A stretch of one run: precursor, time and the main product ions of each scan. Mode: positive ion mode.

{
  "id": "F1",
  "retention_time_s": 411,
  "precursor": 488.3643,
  "mzs": [82.0767, 93.0682, 111.1176, 192.0592, 193.0845, 209.1104, 219.1045, 233.1536, 292.8524, 301.2164, 312.3111, 377.3377, 438.7824, 488.3580],
  "intensities": [235, 200, 200, 223, 223, 200, 270, 358, 194, 200, 206, 194, 206, 999]
}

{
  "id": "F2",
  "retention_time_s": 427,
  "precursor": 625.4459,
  "mzs": [229.1535, 329.9595, 351.9657, 393.9680, 413.9733, 415.9701, 419.3252, 477.9909, 540.0038, 541.0061, 558.0167, 622.0294, 623.0299],
  "intensities": [43, 60, 51, 56, 49, 45, 51, 85, 137, 47, 43, 999, 438]
}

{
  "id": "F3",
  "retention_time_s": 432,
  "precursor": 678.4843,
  "mzs": [91.0543, 139.1134, 140.0733, 167.1069, 194.1569, 251.1332, 379.2396, 424.3284, 613.4053, 628.9044, 675.3792, 675.4417, 676.3734, 678.4854],
  "intensities": [147, 163, 147, 183, 151, 147, 163, 159, 175, 151, 211, 430, 219, 999]
}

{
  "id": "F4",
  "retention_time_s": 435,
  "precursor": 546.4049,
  "mzs": [119.0877, 140.0804, 145.1038, 150.1374, 189.1696, 196.1320, 215.1315, 225.1741, 335.2190, 399.3076, 426.2873, 454.2465, 543.2891, 546.4053],
  "intensities": [25, 18, 18, 22, 32, 17, 20, 17, 17, 17, 17, 17, 21, 999]
}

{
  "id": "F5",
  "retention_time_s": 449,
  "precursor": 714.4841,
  "mzs": [89.0609, 131.0725, 133.0858, 144.0781, 177.1129, 188.1025, 199.1271, 221.1391, 283.1716, 313.3058, 333.1905, 357.3374, 377.2168, 419.2232],
  "intensities": [662, 219, 999, 219, 721, 193, 191, 241, 180, 210, 220, 198, 416, 180]
}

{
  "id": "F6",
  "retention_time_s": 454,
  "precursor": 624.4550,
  "mzs": [393.9705, 477.9878, 540.0051, 558.0126, 622.0290],
  "intensities": [48, 66, 144, 61, 999]
}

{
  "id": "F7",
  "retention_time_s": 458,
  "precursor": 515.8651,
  "mzs": [89.0611, 133.0872, 151.0981, 177.1132, 221.1391, 227.1270, 283.1721, 289.1631, 313.2747, 333.1881, 377.2144, 421.2410, 463.2448, 485.3404],
  "intensities": [999, 912, 222, 575, 403, 291, 163, 289, 284, 378, 323, 296, 186, 176]
}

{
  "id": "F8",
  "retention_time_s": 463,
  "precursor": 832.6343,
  "mzs": [87.0459, 89.0614, 133.0876, 134.0908, 175.0972, 177.1130, 184.0731, 221.1367, 269.2867, 283.1754, 313.3076, 357.3339, 815.6046, 832.6288],
  "intensities": [118, 425, 999, 164, 129, 914, 151, 149, 108, 128, 279, 163, 181, 576]
}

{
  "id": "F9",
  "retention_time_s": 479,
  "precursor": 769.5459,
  "mzs": [89.0613, 117.0923, 124.0832, 133.0879, 134.0902, 177.1137, 178.1152, 199.1253, 221.1390, 239.1516, 283.1758, 377.2167, 499.3584, 745.4174],
  "intensities": [679, 265, 157, 999, 119, 748, 159, 128, 238, 143, 439, 185, 126, 117]
}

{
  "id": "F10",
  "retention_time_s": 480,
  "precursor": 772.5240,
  "mzs": [89.0609, 89.0758, 133.0864, 144.0795, 177.1121, 227.1268, 239.1484, 263.1526, 283.1749, 314.2466, 341.3417, 375.1985, 377.2146, 772.5321],
  "intensities": [511, 181, 999, 174, 730, 194, 201, 176, 541, 164, 186, 209, 229, 186]
}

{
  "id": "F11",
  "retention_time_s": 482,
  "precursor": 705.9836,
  "mzs": [89.0616, 117.0929, 133.0866, 175.0961, 177.1122, 221.1395, 239.1487, 265.1656, 283.1731, 331.1805, 333.1888, 375.2000, 377.2138, 421.2426],
  "intensities": [689, 113, 999, 129, 989, 343, 104, 169, 143, 149, 175, 123, 195, 163]
}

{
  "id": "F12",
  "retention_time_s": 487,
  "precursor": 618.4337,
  "mzs": [89.0610, 133.0875, 144.0762, 175.0950, 177.1127, 221.1385, 283.1771, 333.1894, 377.2191, 415.9719, 477.9911, 540.0073, 558.0149, 569.3186],
  "intensities": [623, 999, 222, 193, 950, 264, 386, 337, 242, 180, 325, 635, 301, 181]
}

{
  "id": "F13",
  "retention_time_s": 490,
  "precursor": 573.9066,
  "mzs": [89.0624, 90.0667, 102.0689, 131.0704, 133.0869, 177.1123, 178.1152, 221.1382, 317.1706, 333.1851, 377.2138, 421.2425, 485.3409, 569.3171],
  "intensities": [474, 208, 199, 222, 999, 951, 241, 295, 199, 199, 412, 452, 199, 258]
}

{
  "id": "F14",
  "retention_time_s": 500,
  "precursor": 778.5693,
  "mzs": [91.9420, 117.0916, 171.1183, 184.0690, 217.1252, 256.1060, 307.2191, 319.2080, 325.3965, 392.1177, 505.3857, 775.5084, 776.5222, 778.5728],
  "intensities": [71, 176, 116, 79, 89, 73, 79, 120, 73, 93, 89, 222, 133, 999]
}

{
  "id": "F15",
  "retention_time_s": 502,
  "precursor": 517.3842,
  "mzs": [123.0802, 233.1149, 234.1139, 235.1294, 261.1468, 262.1497, 515.3658, 517.3832],
  "intensities": [60, 80, 47, 74, 999, 210, 74, 304]
}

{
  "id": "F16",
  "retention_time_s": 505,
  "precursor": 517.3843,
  "mzs": [131.0733, 132.9863, 165.0890, 196.1098, 261.1465, 262.1501, 275.1634, 361.2726, 375.2817, 451.3496, 458.3646, 515.2982, 515.3665, 517.3864],
  "intensities": [55, 51, 44, 63, 999, 251, 52, 52, 43, 49, 43, 81, 54, 243]
}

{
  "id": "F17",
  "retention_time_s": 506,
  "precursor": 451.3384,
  "mzs": [93.0720, 105.0724, 107.0907, 109.1031, 123.0868, 133.1240, 147.1197, 173.1162, 203.1947, 242.8460, 393.2028, 405.2920, 406.2996, 451.3395],
  "intensities": [54, 51, 48, 47, 71, 47, 80, 47, 59, 48, 56, 72, 57, 999]
}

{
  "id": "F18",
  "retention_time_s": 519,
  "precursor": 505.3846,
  "mzs": [105.0725, 121.0999, 143.1112, 153.0521, 157.1049, 172.0829, 194.1126, 209.1180, 219.0963, 233.1157, 244.1358, 457.2832, 503.3162, 505.3860],
  "intensities": [49, 104, 51, 56, 59, 49, 53, 43, 53, 35, 53, 43, 53, 999]
}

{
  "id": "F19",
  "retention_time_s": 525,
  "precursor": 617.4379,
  "mzs": [185.1322, 228.1303, 331.1528, 333.1660, 334.1698, 361.1948, 363.2105, 395.3706, 415.9757, 475.9946, 558.0130, 615.4257, 615.5776, 617.4385],
  "intensities": [39, 40, 55, 332, 149, 65, 39, 41, 64, 41, 50, 136, 41, 999]
}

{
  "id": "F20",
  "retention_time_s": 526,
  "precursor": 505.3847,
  "mzs": [115.0538, 115.0756, 145.1001, 165.0557, 177.0688, 235.1344, 239.1316, 349.2211, 391.2428, 406.2178, 445.2151, 503.2771, 503.3893, 505.3872],
  "intensities": [35, 45, 44, 44, 53, 49, 38, 48, 52, 45, 35, 58, 66, 999]
}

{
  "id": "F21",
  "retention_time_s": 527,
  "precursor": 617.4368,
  "mzs": [107.0853, 248.9257, 331.1500, 332.1572, 333.1680, 334.1682, 363.2142, 394.3502, 409.3398, 411.3634, 540.0099, 615.4212, 615.5783, 617.4383],
  "intensities": [32, 34, 39, 35, 166, 51, 76, 32, 34, 49, 43, 107, 43, 999]
}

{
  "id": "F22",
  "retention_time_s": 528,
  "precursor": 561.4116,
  "mzs": [141.0814, 190.0223, 194.0819, 249.1111, 261.1595, 277.1397, 301.1788, 303.1567, 305.1736, 347.2068, 559.3391, 559.3954, 559.5146, 561.4103],
  "intensities": [64, 59, 56, 130, 64, 132, 112, 60, 96, 73, 87, 141, 271, 999]
}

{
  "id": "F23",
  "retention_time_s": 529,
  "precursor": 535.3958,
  "mzs": [141.1618, 165.1125, 203.1463, 209.0843, 225.0066, 277.1855, 279.1566, 281.2932, 282.2788, 283.2802, 311.2243, 532.3566, 533.3732, 535.3959],
  "intensities": [21, 20, 19, 18, 18, 22, 32, 31, 138, 35, 23, 21, 32, 999]
}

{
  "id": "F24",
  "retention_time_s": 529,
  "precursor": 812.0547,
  "mzs": [87.0455, 135.1188, 157.1272, 168.1089, 175.1366, 189.0970, 191.1081, 203.1283, 233.1831, 261.1696, 417.2417, 487.3045, 533.3195, 634.5739],
  "intensities": [999, 351, 309, 351, 333, 321, 369, 928, 315, 488, 488, 351, 369, 559]
}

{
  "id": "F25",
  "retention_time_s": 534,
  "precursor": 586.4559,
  "mzs": [121.1030, 159.1175, 165.0864, 175.1055, 277.1486, 301.1390, 303.1591, 317.1731, 319.1850, 383.3617, 397.3451, 398.3469, 411.3618, 412.3628],
  "intensities": [58, 74, 58, 59, 83, 222, 83, 122, 69, 76, 271, 133, 999, 384]
}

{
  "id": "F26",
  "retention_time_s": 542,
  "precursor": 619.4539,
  "mzs": [211.0974, 263.1623, 331.9525, 363.2149, 391.9800, 393.9681, 395.3673, 455.9908, 475.9971, 477.9887, 540.0033, 558.0135, 617.4381, 619.4527],
  "intensities": [65, 68, 64, 182, 65, 111, 75, 107, 107, 145, 373, 104, 85, 999]
}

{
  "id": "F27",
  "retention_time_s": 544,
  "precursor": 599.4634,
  "mzs": [183.1016, 317.1725, 318.1752, 411.3621, 412.3646, 413.3695],
  "intensities": [42, 511, 88, 999, 315, 52]
}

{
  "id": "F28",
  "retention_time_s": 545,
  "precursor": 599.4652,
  "mzs": [317.1720, 318.1727, 411.3618, 412.3643],
  "intensities": [359, 46, 999, 402]
}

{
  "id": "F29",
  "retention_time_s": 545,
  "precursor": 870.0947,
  "mzs": [87.0449, 115.0756, 117.0926, 159.1382, 203.1290, 229.1420, 291.2122, 319.2032, 347.1810, 417.2440, 533.3247, 545.4152, 587.3489, 867.6007],
  "intensities": [999, 178, 604, 185, 286, 353, 196, 182, 185, 238, 178, 192, 196, 426]
}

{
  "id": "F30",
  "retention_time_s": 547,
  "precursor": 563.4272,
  "mzs": [113.0847, 125.0743, 134.1000, 228.2054, 249.1363, 279.1530, 283.1031, 283.2808, 310.3093, 400.2473, 560.7036, 561.3235, 561.4084, 563.4272],
  "intensities": [19, 18, 19, 19, 19, 57, 19, 24, 36, 22, 19, 19, 49, 999]
}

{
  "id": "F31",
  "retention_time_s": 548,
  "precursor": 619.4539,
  "mzs": [209.0752, 211.0932, 307.1947, 333.2011, 334.2091, 363.2138, 413.9808, 415.9705, 475.9913, 477.9890, 540.0048, 558.0112, 617.4414, 619.4529],
  "intensities": [152, 128, 208, 165, 173, 146, 144, 185, 150, 245, 593, 173, 251, 999]
}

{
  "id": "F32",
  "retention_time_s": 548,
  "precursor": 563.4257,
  "mzs": [165.1350, 191.0698, 262.1583, 282.2837, 308.1653, 310.3099, 359.1527, 443.2382, 461.4009, 515.3130, 550.5598, 561.3290, 561.4097, 563.4279],
  "intensities": [55, 54, 67, 147, 52, 99, 54, 54, 52, 58, 54, 60, 79, 999]
}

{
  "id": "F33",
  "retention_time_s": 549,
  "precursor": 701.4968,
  "mzs": [175.1318, 223.0914, 269.1375, 403.2383, 415.2125, 417.2229, 419.2422, 445.2568, 447.2695, 448.2706, 698.5027, 699.4866, 699.5430, 701.4944],
  "intensities": [93, 133, 93, 95, 177, 323, 118, 97, 153, 104, 107, 209, 123, 999]
}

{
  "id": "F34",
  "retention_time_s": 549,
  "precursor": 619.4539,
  "mzs": [211.0924, 331.9573, 333.2041, 361.2364, 363.2150, 393.9672, 395.3661, 396.3668, 413.9762, 477.9900, 540.0065, 617.4307, 617.4704, 619.4534],
  "intensities": [394, 266, 250, 189, 261, 322, 469, 214, 191, 339, 999, 250, 389, 780]
}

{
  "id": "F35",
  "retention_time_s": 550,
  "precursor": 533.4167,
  "mzs": [104.0117, 117.0559, 123.1024, 147.0836, 153.0528, 185.0998, 190.0225, 218.1272, 221.1167, 243.1318, 249.0706, 265.1365, 363.2632, 533.4172],
  "intensities": [50, 58, 51, 53, 50, 51, 53, 61, 51, 54, 48, 50, 48, 999]
}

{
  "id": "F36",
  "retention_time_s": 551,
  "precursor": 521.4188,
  "mzs": [82.9468, 95.0906, 145.0858, 161.1342, 188.0976, 234.0869, 255.1191, 270.3108, 417.2900, 461.2585, 475.3734, 518.3854, 519.3954, 521.4176],
  "intensities": [79, 88, 88, 101, 79, 81, 83, 106, 83, 93, 169, 88, 83, 999]
}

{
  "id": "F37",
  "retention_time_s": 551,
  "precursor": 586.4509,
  "mzs": [101.0617, 109.1033, 167.1119, 209.0816, 209.1181, 247.1822, 277.1406, 301.1811, 302.1892, 303.1616, 305.1717, 331.1896, 332.1950, 586.4543],
  "intensities": [152, 124, 175, 129, 152, 152, 178, 834, 247, 134, 999, 211, 126, 265]
}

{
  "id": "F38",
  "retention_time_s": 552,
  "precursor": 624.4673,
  "mzs": [107.0867, 109.1033, 167.1086, 175.1319, 183.0659, 211.0937, 455.9805, 475.9965, 477.9919, 540.0004, 558.0174, 621.4753, 622.0280, 624.4636],
  "intensities": [71, 42, 87, 75, 44, 101, 51, 51, 57, 98, 88, 51, 999, 66]
}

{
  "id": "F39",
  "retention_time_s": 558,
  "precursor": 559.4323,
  "mzs": [121.0605, 170.9771, 179.0913, 186.1376, 208.9350, 233.1153, 234.1180, 263.1621, 277.1780, 297.1601, 311.1406, 345.1509, 541.3286, 557.4307],
  "intensities": [61, 61, 67, 61, 69, 999, 134, 164, 69, 85, 69, 60, 63, 116]
}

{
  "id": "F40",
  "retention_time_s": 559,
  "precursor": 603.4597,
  "mzs": [291.1581, 293.1709, 315.1561, 316.1770, 317.1685, 319.1904, 347.2198, 348.2214, 601.4434, 603.4599],
  "intensities": [42, 65, 95, 51, 102, 64, 999, 206, 82, 222]
}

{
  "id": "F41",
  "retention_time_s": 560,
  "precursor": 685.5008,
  "mzs": [127.1113, 155.1069, 165.0915, 181.0821, 207.1352, 399.2118, 401.2291, 402.2358, 403.2390, 429.2515, 431.2723, 631.4240, 683.4896, 685.4982],
  "intensities": [73, 86, 88, 109, 99, 76, 999, 222, 179, 80, 218, 70, 134, 410]
}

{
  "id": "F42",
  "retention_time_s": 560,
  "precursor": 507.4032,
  "mzs": [112.9832, 118.9639, 123.0442, 129.0000, 153.0528, 177.0954, 177.1165, 270.3205, 290.1835, 461.3640, 475.2603, 504.3277, 505.2821, 507.4009],
  "intensities": [68, 66, 79, 77, 75, 81, 66, 70, 66, 167, 75, 79, 86, 999]
}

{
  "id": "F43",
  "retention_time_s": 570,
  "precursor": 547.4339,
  "mzs": [263.1630, 264.1649, 265.1676, 547.4329],
  "intensities": [999, 155, 42, 200]
}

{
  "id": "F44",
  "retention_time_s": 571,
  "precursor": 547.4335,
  "mzs": [263.1619, 264.1662, 547.4320],
  "intensities": [999, 176, 163]
}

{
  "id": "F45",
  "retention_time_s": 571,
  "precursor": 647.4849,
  "mzs": [81.0732, 233.0759, 275.1587, 317.1795, 359.2061, 361.2379, 363.2155, 375.2485, 389.2082, 531.4189, 603.4348, 645.4484, 645.4970, 647.4855],
  "intensities": [91, 366, 122, 96, 124, 314, 220, 103, 94, 108, 94, 382, 338, 999]
}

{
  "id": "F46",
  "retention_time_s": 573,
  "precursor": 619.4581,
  "mzs": [197.0800, 209.0812, 279.1534, 305.1774, 307.1513, 319.1928, 333.0710, 476.0002, 477.9899, 496.0026, 540.0038, 558.0167, 617.4798, 619.4608],
  "intensities": [375, 453, 473, 756, 355, 447, 453, 368, 493, 335, 868, 342, 868, 999]
}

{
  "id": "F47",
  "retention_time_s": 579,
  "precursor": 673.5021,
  "mzs": [101.1239, 331.1885, 333.1740, 335.1826, 345.1986, 361.2028, 361.2354, 363.2090, 367.1761, 389.2290, 402.2109, 670.9745, 671.4891, 673.5030],
  "intensities": [63, 65, 119, 88, 74, 139, 133, 174, 70, 133, 67, 83, 169, 999]
}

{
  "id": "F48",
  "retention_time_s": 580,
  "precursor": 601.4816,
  "mzs": [109.0675, 123.1192, 127.1072, 153.1294, 222.2793, 261.1451, 262.1478, 263.1250, 313.1624, 345.2049, 346.2094, 347.2269, 599.4678, 601.4802],
  "intensities": [105, 93, 120, 74, 77, 999, 182, 83, 72, 288, 103, 145, 95, 436]
}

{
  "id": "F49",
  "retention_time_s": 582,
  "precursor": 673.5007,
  "mzs": [183.0637, 329.1529, 333.1657, 345.2141, 361.2072, 361.2387, 363.2085, 387.2524, 389.2316, 415.2788, 417.2681, 585.5356, 671.5150, 673.5015],
  "intensities": [109, 131, 257, 111, 106, 321, 235, 195, 114, 101, 121, 124, 203, 999]
}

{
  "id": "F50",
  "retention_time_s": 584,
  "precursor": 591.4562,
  "mzs": [87.9757, 113.0614, 159.0853, 181.0832, 189.0846, 205.1181, 227.1776, 234.1164, 247.2131, 279.1996, 456.2262, 589.3748, 589.4346, 591.4573],
  "intensities": [63, 79, 65, 71, 65, 116, 67, 77, 71, 67, 67, 80, 82, 999]
}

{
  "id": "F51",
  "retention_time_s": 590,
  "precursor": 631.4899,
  "mzs": [95.0537, 149.1317, 163.1145, 255.2359, 319.1858, 345.2072, 347.2199, 348.2233, 349.2213, 412.3628, 413.3684, 631.4848],
  "intensities": [47, 57, 66, 40, 59, 131, 999, 148, 65, 45, 65, 191]
}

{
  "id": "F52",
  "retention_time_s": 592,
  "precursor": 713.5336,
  "mzs": [134.0586, 235.1326, 236.1770, 293.1507, 401.2316, 402.2322, 429.2529, 431.2726, 434.1896, 457.2852, 710.5746, 711.4125, 711.5225, 713.5327],
  "intensities": [66, 102, 81, 66, 999, 262, 153, 229, 72, 68, 121, 66, 91, 446]
}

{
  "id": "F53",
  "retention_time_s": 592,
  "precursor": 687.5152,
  "mzs": [117.0914, 153.0923, 223.1350, 255.1206, 261.1682, 311.1496, 341.1556, 362.2429, 431.2757, 432.2786, 685.4347, 685.4987, 685.7748, 687.5129],
  "intensities": [207, 133, 109, 120, 138, 173, 120, 125, 999, 229, 502, 135, 130, 523]
}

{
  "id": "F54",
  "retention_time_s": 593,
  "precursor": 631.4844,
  "mzs": [147.0131, 209.0781, 263.9571, 317.1766, 319.1885, 329.1590, 345.2007, 347.2188, 348.2220, 349.2287, 445.1878, 628.7591, 629.9781, 631.4909],
  "intensities": [51, 318, 63, 67, 106, 76, 53, 999, 235, 107, 54, 53, 54, 400]
}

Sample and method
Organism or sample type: Homo sapiens
MS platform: maXis
Sample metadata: method: reverse phase C18, ESI positive, maXis Impact HD; clinical group: transplant recipients, chronic illness; treatment: immunosuppressant therapy after organ transplant; time: clinic visit; material: hand skin swab; side: Right; extract: methanol 100%
Study: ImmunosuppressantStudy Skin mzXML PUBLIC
